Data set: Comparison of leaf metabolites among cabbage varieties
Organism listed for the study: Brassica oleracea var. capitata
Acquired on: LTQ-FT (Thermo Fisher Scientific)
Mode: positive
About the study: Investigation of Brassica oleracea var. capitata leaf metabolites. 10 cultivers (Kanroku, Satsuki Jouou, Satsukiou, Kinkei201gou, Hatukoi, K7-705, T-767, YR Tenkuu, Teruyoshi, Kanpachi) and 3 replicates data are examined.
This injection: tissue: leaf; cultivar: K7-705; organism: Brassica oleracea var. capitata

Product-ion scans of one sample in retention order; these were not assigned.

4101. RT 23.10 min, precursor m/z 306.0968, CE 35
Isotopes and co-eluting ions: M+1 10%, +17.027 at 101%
130.1019:100.00|265.0438:2.10

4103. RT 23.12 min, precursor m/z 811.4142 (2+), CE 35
736.6521:100.00|680.0851:42.80|737.4480:22.11|788.5994:16.41|1165.5332:15.41|681.0865:12.79|1164.4832:12.22|722.6194:10.46|666.1865:10.44|801.9780:7.48|787.8572:6.67|793.1820:5.43|794.0618:5.26|1222.5343:5.00|1221.5303:4.89|1166.5854:4.71|1065.4714:4.50|1066.5062:4.38|994.5015:3.66|308.3537:3.32|728.4122:3.01|727.6913:2.50|1223.5364:2.05|995.5060:2.02

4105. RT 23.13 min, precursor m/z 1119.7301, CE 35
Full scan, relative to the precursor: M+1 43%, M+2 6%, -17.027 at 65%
680.7816:100.00|1087.8376:78.86|806.2886:64.36|613.6489:58.74|622.2890:48.39|954.9264:37.87|766.4778:31.67|1075.6371:23.82|1017.2501:18.14|963.2163:12.92|361.4471:10.52

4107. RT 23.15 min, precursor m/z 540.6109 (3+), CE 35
494.4623:100.00|736.2852:81.98|394.6422:51.61|718.9590:44.38|425.5393:28.20|375.9614:27.15|512.4393:22.92|227.4325:19.75|410.1728:19.32|523.5660:19.15|522.2632:17.64|450.1921:17.53|701.5419:17.47|471.9821:15.92|481.3939:13.67|487.3530:12.70|341.1849:11.14|441.1507:11.07|483.1838:8.46|315.0790:7.31|327.1730:7.28|447.8769:5.69|375.0524:5.68

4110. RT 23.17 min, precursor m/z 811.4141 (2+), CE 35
736.9904:100.00|680.1963:52.15|736.2839:26.46|788.5441:17.00|1165.5034:15.23|681.0101:14.44|722.8350:13.94|1164.4937:12.03|666.2552:10.96|793.6389:7.32|1222.6165:6.62|1066.4712:5.96|787.9341:5.38|1221.5723:5.30|727.8973:4.64|1065.4080:4.61|737.9759:4.20|1166.6766:4.08|994.4937:3.71|801.8362:3.70|667.1378:3.25|1223.6809:3.11|995.5124:3.06|439.0956:2.89|723.5418:2.62|794.5237:2.58|456.2883:2.38|1359.7506:2.38

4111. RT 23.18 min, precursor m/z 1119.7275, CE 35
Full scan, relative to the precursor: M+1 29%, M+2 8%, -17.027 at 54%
683.0663:100.00|930.7480:90.67|990.1296:55.18|939.1254:49.78|459.3481:31.35|957.3971:30.32|932.7900:27.32|775.9778:18.29

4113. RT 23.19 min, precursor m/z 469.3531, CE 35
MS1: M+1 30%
339.9979:100.00|451.4095:49.51|410.7935:27.00|413.1895:17.24|309.7103:16.42|409.0108:15.98|331.2975:13.62|461.4070:13.57|274.0828:13.44|404.9628:12.93|341.0934:12.67|376.3586:11.97|353.2290:11.51|414.3181:10.28|433.7197:10.05|343.1804:8.73|384.1476:8.14|371.9182:7.75|345.0225:7.09|398.3050:7.09|389.0062:6.76|356.9055:4.13|381.0219:3.81|215.1705:3.48

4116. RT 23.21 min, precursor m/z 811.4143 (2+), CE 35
736.7087:100.00|680.2095:47.71|737.4780:26.88|788.2741:17.52|1165.5806:12.43|793.5793:10.78|680.8862:10.64|723.0236:10.10|1164.5399:9.85|666.1387:7.55|1065.4697:6.90|789.0388:6.43|1222.5911:5.63|1066.4949:5.56|666.8845:4.65|1166.5187:4.24|308.2012:3.93|728.5389:3.77|1221.5098:3.33|722.2399:3.23|727.7705:2.78|995.4566:2.73|1067.3204:2.66|801.7177:2.38|994.4029:2.27|1223.6241:2.23

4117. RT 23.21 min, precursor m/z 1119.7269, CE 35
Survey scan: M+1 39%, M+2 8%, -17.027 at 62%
1039.5404:100.00|954.3861:36.33|1101.4120:31.69|928.0742:24.21|701.5417:19.74

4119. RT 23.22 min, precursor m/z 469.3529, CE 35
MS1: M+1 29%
339.9916:100.00|451.0779:65.92|388.8039:35.89|420.4448:31.84|239.1880:24.00|436.5301:23.84|337.8450:22.51|298.0626:22.30|290.9687:21.40|372.7557:21.22|428.1679:20.64|425.1235:19.49|411.1888:18.44|403.0492:18.05|329.0135:16.41|360.2188:14.33|417.3278:14.15|413.0734:11.94|275.3423:11.02|320.1401:10.89|433.4229:10.88|377.3979:10.79|280.8839:10.55|330.3956:9.74|336.1688:8.79|242.0319:8.75|146.0029:8.54|405.0116:8.42|386.9483:8.37|207.8811:8.09|373.4137:7.02|356.8049:6.55|325.1369:5.44|209.1048:4.70

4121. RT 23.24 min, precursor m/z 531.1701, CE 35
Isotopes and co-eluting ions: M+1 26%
369.0414:100.00|207.0379:96.63|351.0815:35.99|175.0582:13.77|225.0526:3.49|291.1299:3.25

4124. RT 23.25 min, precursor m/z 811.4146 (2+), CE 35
736.6993:100.00|680.1733:50.49|737.4855:25.12|788.5623:20.76|1165.5668:17.24|681.0475:14.97|666.1840:13.77|722.6612:12.89|1164.5344:11.33|794.0269:9.09|1221.6240:6.99|1222.5725:6.80|793.2858:5.86|1066.5232:5.67|1166.5381:5.18|1065.4736:4.98|667.0400:4.16|787.8949:3.96|801.8550:3.95|994.4830:3.67|723.4925:3.54|727.8466:3.45|728.7021:2.37|995.4467:2.34|780.3241:2.31|1223.6364:2.15|802.4743:2.00

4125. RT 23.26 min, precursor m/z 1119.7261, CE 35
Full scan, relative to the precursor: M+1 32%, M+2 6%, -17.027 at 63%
1051.1995:100.00|510.2009:44.56|1101.2588:30.42|1055.2078:27.71|827.8340:23.95|1104.3171:18.79|1108.5087:14.51|1048.6874:8.61|833.4520:7.22|882.4586:5.82|1114.4165:5.12|957.3114:3.83|705.0418:2.67

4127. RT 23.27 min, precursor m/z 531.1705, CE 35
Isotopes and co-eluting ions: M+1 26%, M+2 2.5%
368.9711:100.00|207.0848:90.62|351.0217:32.40|175.0303:14.23|291.1105:3.27|225.0914:2.32

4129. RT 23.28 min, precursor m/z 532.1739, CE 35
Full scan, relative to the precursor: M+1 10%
370.1099:100.00|207.1008:84.81|208.0814:64.21|369.2344:59.81|352.1035:44.46|351.2278:18.98|175.1094:8.68|176.1346:5.16|292.2067:2.06

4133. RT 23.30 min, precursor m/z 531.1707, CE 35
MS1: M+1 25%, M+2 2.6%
207.0471:100.00|368.9952:92.48|351.0306:32.96|175.0098:15.41|225.0428:2.95|291.1180:2.65

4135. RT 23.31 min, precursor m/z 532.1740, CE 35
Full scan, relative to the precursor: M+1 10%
370.0457:100.00|207.1442:78.61|208.1111:55.76|369.0455:40.94|352.2017:35.25|351.2198:16.53|175.1050:9.23|292.1544:3.88|176.1377:3.57

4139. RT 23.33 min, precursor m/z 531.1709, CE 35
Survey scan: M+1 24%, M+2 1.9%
207.0694:100.00|369.0014:96.29|351.0948:34.38|175.0348:16.14|291.1357:3.35|225.1600:2.26

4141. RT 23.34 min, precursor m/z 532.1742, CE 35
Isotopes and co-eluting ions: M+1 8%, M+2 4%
370.0094:100.00|207.0641:77.05|208.0899:51.42|368.9753:34.59|352.0224:33.33|351.0241:14.99|175.0360:10.17|176.1045:3.10|292.0956:2.31

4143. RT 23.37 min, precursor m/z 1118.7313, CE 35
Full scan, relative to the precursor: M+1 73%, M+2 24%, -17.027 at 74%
1091.7371:100.00|956.5210:92.29|1100.4156:68.65|1054.5144:54.30|1082.4725:50.59|486.2772:37.30|1060.3643:24.11|790.5625:20.31

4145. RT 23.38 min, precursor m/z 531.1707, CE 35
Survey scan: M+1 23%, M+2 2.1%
369.0710:100.00|207.1056:91.41|351.0751:35.47|175.1609:16.36|291.1351:2.55

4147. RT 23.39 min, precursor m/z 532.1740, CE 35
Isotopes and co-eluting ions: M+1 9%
370.0181:100.00|207.1270:84.42|208.1342:50.93|368.9832:32.35|352.1721:26.68|351.1323:15.10|175.1098:8.97|176.1735:4.99|224.8878:2.12

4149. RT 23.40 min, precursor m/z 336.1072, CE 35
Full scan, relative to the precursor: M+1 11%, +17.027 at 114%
160.1039:100.00

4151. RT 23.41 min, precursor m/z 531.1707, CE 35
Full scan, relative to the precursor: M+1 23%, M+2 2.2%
207.1718:100.00|369.1137:92.04|351.1204:38.72|175.0519:14.10|368.4283:8.72

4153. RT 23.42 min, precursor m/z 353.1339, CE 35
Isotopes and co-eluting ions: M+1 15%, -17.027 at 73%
336.0419:100.00|129.1351:27.76|335.2428:18.04|307.8943:14.92|147.1439:4.50|337.0175:3.93|207.1885:3.48|155.1220:3.33|288.9749:2.70|337.9968:2.27|317.3752:2.20|114.1565:2.08|334.3307:2.04

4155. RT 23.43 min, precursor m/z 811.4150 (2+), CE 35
736.5991:100.00|680.1210:54.20|788.1138:21.03|737.4263:19.15|722.7083:16.35|1164.5112:14.97|666.1249:14.50|1165.4956:11.33|680.9702:10.55|1222.5408:7.01|793.1887:6.95|1066.4153:6.14|801.7537:5.91|1221.4827:5.75|793.8936:5.36|1065.4426:5.16|788.9677:5.05|994.3807:4.86|723.6427:4.35|727.6039:4.19|308.1492:3.06|666.8636:3.03|1166.6316:2.86|671.2071:2.73|728.4144:2.39|995.4345:2.26|1136.5519:2.14|456.2347:2.07

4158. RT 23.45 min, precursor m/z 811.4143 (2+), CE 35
736.6928:100.00|680.4697:44.80|737.5015:26.71|788.2592:18.65|679.7861:14.93|1165.5380:14.78|666.1383:13.05|722.7726:12.88|1164.5250:11.80|793.4803:11.41|788.9518:6.71|1221.6056:5.93|1222.5122:5.50|1066.5493:5.06|1166.6866:4.88|802.2067:4.61|728.0964:4.41|1065.4825:4.39|723.5026:3.44|308.2030:3.35|667.0081:3.05|1223.4871:2.89|671.3641:2.44|994.4572:2.43|801.5818:2.38|995.5374:2.33|794.4715:2.29|681.4089:2.11

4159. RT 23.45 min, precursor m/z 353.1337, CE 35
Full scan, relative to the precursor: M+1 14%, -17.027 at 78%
336.1612:100.00|129.1649:74.32|308.0236:11.44|207.0938:6.99|307.3759:5.61|163.1680:5.10|155.0738:4.14|293.0386:3.23|305.3495:2.47|161.1863:2.30|130.0098:2.26|318.2319:2.18|312.1997:2.09

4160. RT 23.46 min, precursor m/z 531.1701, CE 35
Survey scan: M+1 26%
369.0407:100.00|207.0802:99.12|351.0586:38.99|175.0872:17.60|368.3959:7.56|291.0650:3.70|225.1214:2.36

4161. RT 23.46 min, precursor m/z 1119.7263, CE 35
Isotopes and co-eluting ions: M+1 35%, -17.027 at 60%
989.1622:100.00|956.8904:85.25|394.3652:75.34|871.9163:49.66|957.7028:43.60|1075.9476:41.06|1077.9675:26.51|1076.9773:21.62

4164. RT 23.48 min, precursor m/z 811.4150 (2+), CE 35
736.6275:100.00|680.1494:50.59|737.4533:30.18|680.9493:15.83|788.1726:15.12|1165.5718:14.25|722.7521:12.99|1164.5876:10.99|793.4927:8.91|666.1905:8.04|789.0822:7.40|1222.6396:6.59|1065.4530:5.67|728.0345:4.70|1166.6116:4.54|995.4614:4.36|1066.4556:4.30|801.8497:4.14|994.4307:3.86|1221.5056:3.61|308.2594:3.11|1223.5447:3.01|723.6248:2.48|1359.7137:2.45|456.1631:2.36|780.4201:2.31

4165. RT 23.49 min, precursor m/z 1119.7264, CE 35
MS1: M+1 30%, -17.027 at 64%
1101.3279:100.00|1092.6792:15.88|957.1664:3.92

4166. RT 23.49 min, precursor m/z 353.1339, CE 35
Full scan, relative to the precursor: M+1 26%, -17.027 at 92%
129.1281:100.00|336.0609:95.56|335.1238:53.37|147.1167:18.65|308.0354:17.35|337.2589:15.61|206.9408:15.60|309.2024:7.26|338.0324:6.67|320.6717:6.63|294.7870:5.93|306.9473:5.84|324.7421:5.13|226.9594:3.19|312.1377:2.97|292.9451:2.44|305.9634:2.26|310.2248:2.15|244.9805:2.08

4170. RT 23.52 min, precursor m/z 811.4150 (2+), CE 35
736.7138:100.00|680.1395:48.95|737.5591:30.62|1165.6036:13.88|788.2255:13.24|681.0330:11.72|666.0723:10.18|722.7764:9.75|1164.6256:8.98|793.9494:7.50|788.8889:7.28|1065.4487:6.42|723.5306:6.29|1222.5767:5.98|1066.3970:5.63|727.7939:5.58|666.8023:5.46|1166.6226:4.82|1221.5403:4.75|801.8124:4.10|728.5163:3.77|793.2551:3.36|994.4468:2.82|308.1500:2.74|1223.6146:2.68|995.5032:2.42|671.2205:2.13

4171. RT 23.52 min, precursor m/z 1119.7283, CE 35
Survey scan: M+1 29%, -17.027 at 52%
1087.0397:100.00|893.1965:43.29|1072.7693:39.36|958.4117:38.28|1021.8138:31.81|759.1118:28.37|1088.2317:24.66|828.1425:20.87|617.0287:11.55|573.0358:10.54|973.0393:9.55

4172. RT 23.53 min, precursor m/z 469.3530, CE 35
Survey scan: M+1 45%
435.4013:100.00|398.8452:93.99|451.1136:86.18|339.8973:62.84|441.7342:48.36|185.1721:47.31|454.0739:45.34|434.2865:42.43|423.4174:40.65|259.1237:33.35|389.1424:32.50|363.9062:32.40|396.2634:30.32|363.2702:29.22|338.1918:28.47|400.0561:26.03|259.9852:24.11|335.6859:23.45|284.2926:21.78|275.1489:13.82|322.3457:12.85|436.9496:12.84|389.7844:7.91

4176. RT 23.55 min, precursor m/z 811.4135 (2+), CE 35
736.7415:100.00|680.4699:44.46|737.4949:30.71|788.2996:18.31|679.7929:17.14|1165.5627:16.36|666.2971:13.43|1164.5825:11.13|722.6564:9.78|789.0014:9.00|1222.5421:8.31|794.0002:8.29|1166.6284:7.14|1066.4658:6.22|723.4255:5.49|793.3355:5.01|1065.4214:4.89|727.9081:3.98|801.9874:3.91|994.4250:3.39|681.4110:3.36|308.2584:3.17|1221.5682:2.83|667.1633:2.68|1223.5760:2.51|995.4348:2.38|611.5644:2.37|456.2097:2.12|657.8524:2.12

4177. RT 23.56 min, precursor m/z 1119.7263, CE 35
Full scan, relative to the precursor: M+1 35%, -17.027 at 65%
1087.1401:100.00|858.8381:84.13|915.3839:42.46|1101.1212:38.50|770.7568:36.16|411.2075:27.76|1091.6313:26.88|1008.6768:12.30|957.3771:12.18

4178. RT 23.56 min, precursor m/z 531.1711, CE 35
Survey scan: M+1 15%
369.0662:100.00|207.1437:95.61|351.0010:36.01|174.9808:12.07|512.9943:2.45|291.0860:2.29

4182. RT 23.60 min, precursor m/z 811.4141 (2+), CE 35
736.9564:100.00|680.1050:67.63|736.2962:53.71|788.1026:22.22|722.7307:21.24|1164.6093:18.41|1165.6414:16.58|666.5421:14.22|680.9925:14.15|793.0699:11.00|788.9097:9.28|1065.4775:8.14|1222.5555:7.25|1221.6289:7.23|801.7431:6.97|665.8265:6.85|1066.4297:6.62|793.9857:5.82|994.4446:5.50|737.9892:5.33|1166.6322:5.09|727.7278:4.51|728.5046:4.15|456.3515:3.64|995.4787:3.56|1223.5439:3.27|308.2753:3.13|723.6581:2.92|555.3119:2.71|538.3014:2.59
